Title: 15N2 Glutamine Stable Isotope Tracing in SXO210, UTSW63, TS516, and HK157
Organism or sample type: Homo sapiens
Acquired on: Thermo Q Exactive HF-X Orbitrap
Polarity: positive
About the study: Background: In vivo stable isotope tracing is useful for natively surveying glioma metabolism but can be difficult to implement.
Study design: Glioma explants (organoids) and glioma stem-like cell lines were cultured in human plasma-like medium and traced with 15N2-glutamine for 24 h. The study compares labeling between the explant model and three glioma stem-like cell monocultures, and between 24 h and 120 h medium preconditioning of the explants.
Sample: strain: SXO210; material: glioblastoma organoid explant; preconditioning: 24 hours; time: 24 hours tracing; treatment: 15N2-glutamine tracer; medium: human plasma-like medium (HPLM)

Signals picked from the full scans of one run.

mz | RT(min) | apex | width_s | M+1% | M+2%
77.856 | 6.98 | 9.2e4 | 20 | - | -
77.867 | 6.98 | 8.2e4 | 17 | - | -
182.080 | 7.00 | 4.0e5 | 10 | - | -
161.570 | 7.00 | 2.4e5 | 10 | - | -
162.899 | 7.00 | 1.2e5 | 20 | - | -
89.079 | 7.00 | 1.0e5 | 22 | - | -
162.095 | 7.02 | 4.4e5 | 10 | - | -
250.891 | 7.02 | 1.7e5 | 16 | - | -
136.061 | 7.02 | 1.6e5 | 7 | - | -
244.931 | 7.02 | 1.6e5 | 13 | - | -
388.225 | 7.02 | 1.3e5 | 40 | - | -
448.117 | 7.02 | 9.1e4 | 10 | - | -
139.050 | 7.04 | 8.4e5 | 8 | - | -
180.978 | 7.04 | 1.9e5 | 16 | - | -
184.919 | 7.04 | 1.7e5 | 9 | - | -
302.972 | 7.04 | 1.2e5 | 16 | - | -
322.077 | 7.04 | 9.3e4 | 30 | - | -
77.811 | 7.04 | 7.7e4 | 9 | - | -
105.104 | 7.06 | 2.3e5 | 15 | - | -
136.075 | 7.06 | 2.0e5 | 6 | - | -
164.128 | 7.06 | 1.8e5 | 67 | - | -
103.828 | 7.06 | 1.4e5 | 14 | - | -
104.387 | 7.06 | 1.1e5 | 12 | - | -
86.071 | 7.06 | 8.8e4 | 14 | - | -
148.113 | 7.08 | 6.7e5 | 13 | - | -
97.076 | 7.08 | 4.6e5 | 43 | - | -
147.117 | 7.08 | 1.8e5 | 8 | - | -
262.110 | 7.08 | 1.6e5 | 13 | - | -
266.865 | 7.08 | 1.6e5 | 70 | - | -
279.092 | 7.08 | 1.2e5 | 40 | - | -
176.875 | 7.08 | 9.0e4 | 15 | - | -
146.925 | 7.08 | 8.0e4 | 18 | - | -
204.122 | 7.10 | 1.2e5 | 13 | - | -
300.469 | 7.10 | 1.1e5 | 12 | - | -
260.905 | 7.10 | 8.9e4 | 13 | - | -
89.071 | 7.12 | 1.2e5 | 44 | - | -
194.117 | 7.14 | 3.2e5 | 8 | - | -
226.179 | 7.14 | 1.0e5 | 27 | - | -
465.143 | 7.14 | 8.3e4 | 38 | - | -
214.098 | 7.14 | 3.4e4 | 24 | - | -
104.127 | 7.15 | 4.1e5 | 8 | - | -
149.128 | 7.15 | 1.2e5 | 8 | - | -
104.094 | 7.15 | 8.9e4 | 7 | - | -
360.864 | 7.15 | 4.6e4 | 24 | - | -
104.087 | 7.17 | 5.9e5 | 8 | - | -
104.116 | 7.17 | 1.6e5 | 10 | - | -
102.055 | 7.17 | 1.2e5 | 18 | - | -
127.086 | 7.17 | 5.8e4 | 9 | - | -
320.872 | 7.19 | 1.1e5 | 29 | - | -
88.021 | 7.19 | 1.1e5 | 14 | - | -
207.123 | 7.19 | 9.0e4 | 25 | - | -
215.174 | 7.19 | 8.5e4 | 9 | - | -
229.118 | 7.19 | 6.0e4 | 7 | - | -
103.087 | 7.19 | 4.4e4 | 15 | - | -
100.075 | 7.21 | 9.4e4 | 20 | - | -
210.997 | 7.21 | 6.9e4 | 12 | - | -
246.997 | 7.21 | 5.4e4 | 16 | - | -
122.106 | 7.23 | 2.3e5 | 24 | - | -
82.052 | 7.23 | 1.1e5 | 15 | - | -
127.050 | 7.23 | 1.0e5 | 9 | - | -
209.040 | 7.23 | 1.0e5 | 29 | - | -
289.088 | 7.23 | 8.8e4 | 5 | - | -
210.133 | 7.23 | 8.5e4 | 14 | - | -
333.167 | 7.23 | 8.2e4 | 19 | - | -
122.072 | 7.23 | 6.3e4 | 10 | - | -
138.066 | 7.23 | 5.2e4 | 20 | - | -
177.087 | 7.23 | 4.3e4 | 7 | - | -
153.063 | 7.23 | 4.0e4 | 20 | - | -
235.079 | 7.23 | 3.9e4 | 16 | - | -
207.017 | 7.25 | 7.9e4 | 25 | - | -
452.320 | 7.25 | 5.1e4 | 20 | - | -
92.070 | 7.27 | 5.9e4 | 21 | - | -
109.101 | 7.27 | 5.8e4 | 13 | - | -
421.172 | 7.27 | 5.4e4 | 14 | - | -
80.954 | 7.27 | 3.1e4 | 9 | - | -
370.293 | 7.29 | 8.4e4 | 16 | - | -
165.113 | 7.29 | 6.4e4 | 20 | - | -
426.882 | 7.29 | 5.9e4 | 19 | - | -
299.061 | 7.29 | 4.4e4 | 8 | - | -
76.076 | 7.29 | 4.0e4 | 17 | - | -
190.107 | 7.29 | 3.6e4 | 14 | - | -
339.882 | 7.29 | 3.5e4 | 6 | - | -
213.122 | 7.31 | 6.6e4 | 21 | - | -
590.424 | 7.31 | 6.0e4 | 16 | - | -
193.133 | 7.31 | 5.4e4 | 5 | - | -
136.087 | 7.31 | 5.4e4 | 16 | - | -
318.299 | 7.31 | 3.5e4 | 9 | - | -
125.071 | 7.33 | 4.9e5 | 25 | - | -
194.102 | 7.33 | 3.3e5 | 22 | - | -
164.091 | 7.33 | 1.9e5 | 17 | - | -
117.102 | 7.33 | 7.1e4 | 22 | - | -
124.039 | 7.33 | 6.7e4 | 14 | - | -
266.171 | 7.33 | 5.6e4 | 7 | - | -
212.151 | 7.33 | 3.9e4 | 16 | - | -
158.154 | 7.33 | 3.7e4 | 15 | - | -
122.078 | 7.35 | 2.8e5 | 10 | - | -
122.056 | 7.35 | 2.0e5 | 25 | - | -
235.912 | 7.35 | 1.2e5 | 21 | - | -
233.914 | 7.35 | 1.2e5 | 28 | - | -
122.089 | 7.35 | 8.4e4 | 10 | - | -
